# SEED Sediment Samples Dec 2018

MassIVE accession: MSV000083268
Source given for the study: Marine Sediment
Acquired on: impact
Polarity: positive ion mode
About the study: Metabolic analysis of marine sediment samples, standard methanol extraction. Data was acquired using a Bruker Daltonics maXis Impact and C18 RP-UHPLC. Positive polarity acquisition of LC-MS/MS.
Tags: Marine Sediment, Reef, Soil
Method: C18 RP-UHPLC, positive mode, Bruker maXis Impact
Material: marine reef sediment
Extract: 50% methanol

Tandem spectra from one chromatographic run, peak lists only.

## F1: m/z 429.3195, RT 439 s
[90.978,29]
[158.964,20]
[226.951,17]
[311.295,121]
[312.296,38]
[429.320,999]

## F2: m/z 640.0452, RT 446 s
[128.953,20]
[133.083,19]
[227.199,22]
[307.265,53]
[596.019,79]
[596.351,74]
[596.685,78]
[597.022,38]
[637.621,23]
[638.375,26]
[640.046,999]

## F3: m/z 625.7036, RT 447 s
[331.956,40]
[351.958,22]
[393.971,41]
[394.972,24]
[395.970,20]
[413.972,38]
[415.977,35]
[416.973,21]
[455.987,43]
[475.993,50]
[477.990,88]
[478.991,27]
[540.008,167]
[541.012,66]
[542.013,20]
[558.016,49]
[559.021,23]
[581.344,26]
[622.028,999]
[623.031,947]
[624.035,188]
[625.705,381]

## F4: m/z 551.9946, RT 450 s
[133.086,48]
[226.951,44]
[227.198,67]
[278.898,49]
[307.265,57]
[376.317,50]
[482.261,47]
[519.328,145]
[519.835,101]
[520.342,43]
[525.287,45]
[548.824,65]
[550.318,43]
[551.993,999]

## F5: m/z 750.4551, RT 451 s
[89.060,7]
[133.087,12]
[158.966,6]
[177.112,5]
[226.952,12]
[307.262,38]
[308.277,5]
[684.415,21]
[684.931,10]
[685.419,5]
[724.434,5]
[748.486,6]
[750.456,999]

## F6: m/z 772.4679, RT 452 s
[89.057,9]
[90.977,10]
[133.086,14]
[158.964,18]
[177.115,16]
[200.952,9]
[226.951,35]
[255.229,23]
[307.263,34]
[308.264,13]
[368.897,8]
[706.429,58]
[706.936,56]
[707.429,30]
[739.434,9]
[753.446,14]
[769.126,10]
[769.458,8]
[772.468,999]

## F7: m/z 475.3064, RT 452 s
[475.305,999]

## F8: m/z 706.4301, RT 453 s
[89.060,10]
[133.084,9]
[151.149,7]
[158.962,14]
[226.953,26]
[307.263,38]
[308.269,20]
[507.283,18]
[640.385,9]
[640.888,12]
[641.391,8]
[644.010,11]
[680.412,10]
[703.437,7]
[706.429,999]

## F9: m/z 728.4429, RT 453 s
[89.059,12]
[128.949,9]
[133.086,20]
[158.963,9]
[177.110,18]
[200.949,28]
[226.952,15]
[255.232,102]
[256.235,10]
[307.260,32]
[308.263,21]
[507.274,19]
[636.053,14]
[662.411,17]
[662.906,38]
[663.412,15]
[708.738,11]
[709.757,16]
[725.104,11]
[725.940,14]
[726.892,9]
[728.442,999]

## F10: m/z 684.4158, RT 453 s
[90.979,11]
[93.067,11]
[109.106,10]
[133.087,12]
[200.951,12]
[216.920,18]
[226.951,24]
[255.231,23]
[307.262,49]
[308.267,18]
[507.276,27]
[596.346,11]
[665.395,10]
[681.898,10]
[684.415,999]

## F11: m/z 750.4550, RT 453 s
[216.922,35]
[226.952,58]
[294.942,18]
[307.267,26]
[507.276,51]
[508.266,18]
[684.419,86]
[684.909,56]
[685.410,18]
[747.482,27]
[748.492,38]
[750.453,999]

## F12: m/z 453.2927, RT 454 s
[103.074,31]
[453.293,999]

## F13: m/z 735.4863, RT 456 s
[158.962,29]
[200.948,39]
[305.248,29]
[307.261,72]
[507.266,24]
[706.425,66]
[706.931,27]
[731.495,24]
[732.498,26]
[733.963,22]
[735.487,999]

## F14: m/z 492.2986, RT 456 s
[80.949,153]
[90.976,625]
[128.954,335]
[147.115,119]
[158.963,246]
[171.065,155]
[185.115,120]
[199.094,172]
[200.098,127]
[214.120,220]
[215.090,167]
[227.124,202]
[243.125,129]
[244.125,150]
[265.079,147]
[271.151,174]
[287.147,270]
[329.154,114]
[331.179,116]
[375.200,203]
[435.220,139]
[492.297,999]

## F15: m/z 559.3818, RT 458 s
[90.976,5]
[158.963,7]
[201.113,9]
[331.175,8]
[556.390,113]
[557.392,31]
[559.382,999]

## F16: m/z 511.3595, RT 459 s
[480.302,25]
[511.363,999]

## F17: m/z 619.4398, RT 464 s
[269.936,8]
[287.948,6]
[289.945,11]
[291.939,6]
[331.956,14]
[351.962,9]
[353.956,6]
[373.961,6]
[393.969,24]
[413.974,15]
[415.974,16]
[416.964,5]
[455.986,23]
[457.983,8]
[475.994,25]
[477.990,52]
[478.984,6]
[540.006,122]
[541.011,11]
[558.017,33]
[597.025,5]
[619.439,999]

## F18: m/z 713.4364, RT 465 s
[307.264,32]
[647.396,48]
[647.894,39]
[648.397,36]
[688.741,33]
[711.452,37]
[713.440,999]

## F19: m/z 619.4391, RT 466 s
[269.936,64]
[289.943,91]
[290.928,49]
[291.939,48]
[311.947,39]
[329.958,48]
[331.953,148]
[351.961,95]
[353.955,43]
[373.963,52]
[393.970,256]
[395.967,41]
[413.978,146]
[415.974,129]
[455.989,190]
[457.983,71]
[475.993,221]
[477.989,319]
[540.007,766]
[541.009,68]
[558.018,280]
[619.440,999]

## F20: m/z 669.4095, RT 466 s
[190.917,15]
[200.952,91]
[226.951,20]
[262.920,15]
[264.925,20]
[603.371,36]
[603.873,20]
[667.414,19]
[669.411,999]

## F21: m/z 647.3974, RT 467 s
[200.954,9]
[226.952,19]
[519.265,12]
[581.361,18]
[581.869,10]
[582.347,11]
[647.398,999]

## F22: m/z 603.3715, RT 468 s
[307.264,17]
[603.371,999]

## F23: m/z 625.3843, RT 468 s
[393.970,30]
[413.978,24]
[475.993,28]
[477.989,50]
[540.007,116]
[541.006,25]
[558.017,37]
[622.029,999]
[623.031,283]
[625.385,208]

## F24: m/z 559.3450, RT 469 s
[307.265,13]
[559.345,999]

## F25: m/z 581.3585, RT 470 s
[144.076,7]
[307.263,11]
[578.352,10]
[581.358,999]

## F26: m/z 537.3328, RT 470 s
[89.060,5]
[95.085,5]
[307.263,19]
[537.332,999]

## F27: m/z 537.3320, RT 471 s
[200.953,6]
[307.263,13]
[537.332,999]

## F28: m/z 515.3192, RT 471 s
[89.059,5]
[307.263,15]
[515.319,999]

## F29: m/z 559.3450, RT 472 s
[90.977,36]
[158.969,35]
[216.923,48]
[226.951,55]
[493.311,93]
[493.809,62]
[559.345,999]

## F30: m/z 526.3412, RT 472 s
[133.087,88]
[135.120,64]
[147.117,94]
[190.923,53]
[307.263,326]
[308.265,51]
[349.188,88]
[493.304,999]
[493.809,774]
[494.312,72]
[526.340,81]

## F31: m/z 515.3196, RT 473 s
[256.262,8]
[307.263,16]
[308.270,8]
[515.318,999]

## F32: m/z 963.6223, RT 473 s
[226.951,7]
[307.261,5]
[963.622,999]

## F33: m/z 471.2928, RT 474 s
[128.954,41]
[200.955,63]
[215.084,35]
[251.050,35]
[468.282,45]
[471.293,999]

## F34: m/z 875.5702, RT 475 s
[875.570,999]

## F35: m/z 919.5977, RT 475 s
[200.951,6]
[304.260,7]
[307.257,7]
[644.003,7]
[787.528,11]
[916.038,5]
[917.584,8]
[919.596,999]

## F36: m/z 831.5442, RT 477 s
[831.544,999]

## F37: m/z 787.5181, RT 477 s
[787.517,999]

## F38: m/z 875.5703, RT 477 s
[158.964,33]
[200.954,38]
[216.921,17]
[226.952,42]
[336.923,28]
[743.498,103]
[744.495,36]
[873.561,25]
[875.569,999]

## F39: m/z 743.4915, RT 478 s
[743.492,999]

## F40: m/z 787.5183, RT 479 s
[174.954,19]
[200.948,9]
[216.924,14]
[218.922,8]
[226.953,19]
[242.944,12]
[310.929,11]
[378.922,14]
[458.876,11]
[767.467,9]
[787.518,999]

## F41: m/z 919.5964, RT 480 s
[226.950,9]
[919.596,999]

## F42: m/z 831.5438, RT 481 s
[831.544,999]

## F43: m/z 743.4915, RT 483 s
[743.492,999]

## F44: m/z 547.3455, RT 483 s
[216.921,8]
[283.264,38]
[284.270,11]
[307.266,13]
[545.405,6]
[547.345,999]

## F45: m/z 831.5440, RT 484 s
[158.964,63]
[200.949,40]
[216.923,33]
[218.921,20]
[226.953,114]
[232.911,23]
[352.898,35]
[378.914,18]
[624.857,20]
[699.464,44]
[831.544,999]

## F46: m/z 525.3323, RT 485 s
[283.263,55]
[523.361,401]
[525.332,999]

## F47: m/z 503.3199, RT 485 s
[283.262,47]
[284.265,8]
[501.378,7]
[503.319,999]

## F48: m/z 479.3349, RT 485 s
[89.060,33]
[158.967,29]
[226.949,27]
[283.265,365]
[284.267,63]
[479.334,999]

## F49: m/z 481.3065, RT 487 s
[85.100,7]
[90.975,7]
[128.956,12]
[155.073,7]
[158.965,7]
[216.922,9]
[283.264,54]
[284.266,23]
[478.785,8]
[479.290,10]
[479.333,51]
[481.305,999]

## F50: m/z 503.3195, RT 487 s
[283.262,45]
[501.377,82]
[503.320,999]

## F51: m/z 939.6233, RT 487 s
[158.964,10]
[200.953,7]
[216.923,6]
[226.949,13]
[283.265,7]
[284.271,8]
[394.888,9]
[939.623,999]

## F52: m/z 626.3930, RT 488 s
[216.925,32]
[226.953,30]
[309.278,28]
[393.971,21]
[415.977,18]
[476.990,22]
[478.987,26]
[539.999,23]
[541.004,84]
[542.012,21]
[559.017,30]
[622.028,28]
[623.031,857]
[624.034,223]
[626.393,999]

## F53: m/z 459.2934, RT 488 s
[283.265,176]
[457.349,74]
[459.291,999]

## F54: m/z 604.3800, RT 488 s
[89.058,9]
[128.953,8]
[158.965,5]
[200.952,25]
[216.919,12]
[226.951,8]
[309.280,27]
[310.279,6]
[602.367,9]
[604.379,999]

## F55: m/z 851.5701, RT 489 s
[851.571,999]

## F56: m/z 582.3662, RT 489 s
[309.278,20]
[582.366,999]

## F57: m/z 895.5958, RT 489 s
[216.923,15]
[226.952,55]
[352.917,15]
[420.904,11]
[659.288,12]
[852.542,10]
[864.048,11]
[893.540,20]
[895.596,999]

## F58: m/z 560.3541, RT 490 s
[309.279,29]
[310.284,7]
[560.353,999]

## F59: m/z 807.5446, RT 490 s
[807.544,999]

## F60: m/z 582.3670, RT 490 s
[128.953,27]
[309.272,18]
[311.299,17]
[516.329,31]
[580.350,55]
[580.858,33]
[582.367,999]

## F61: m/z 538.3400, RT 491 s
[200.952,11]
[309.279,27]
[310.280,6]
[538.340,999]

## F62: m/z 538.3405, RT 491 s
[200.952,15]
[309.278,23]
[310.284,9]
[538.340,999]

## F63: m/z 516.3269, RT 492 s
[309.278,38]
[310.285,11]
[516.327,999]
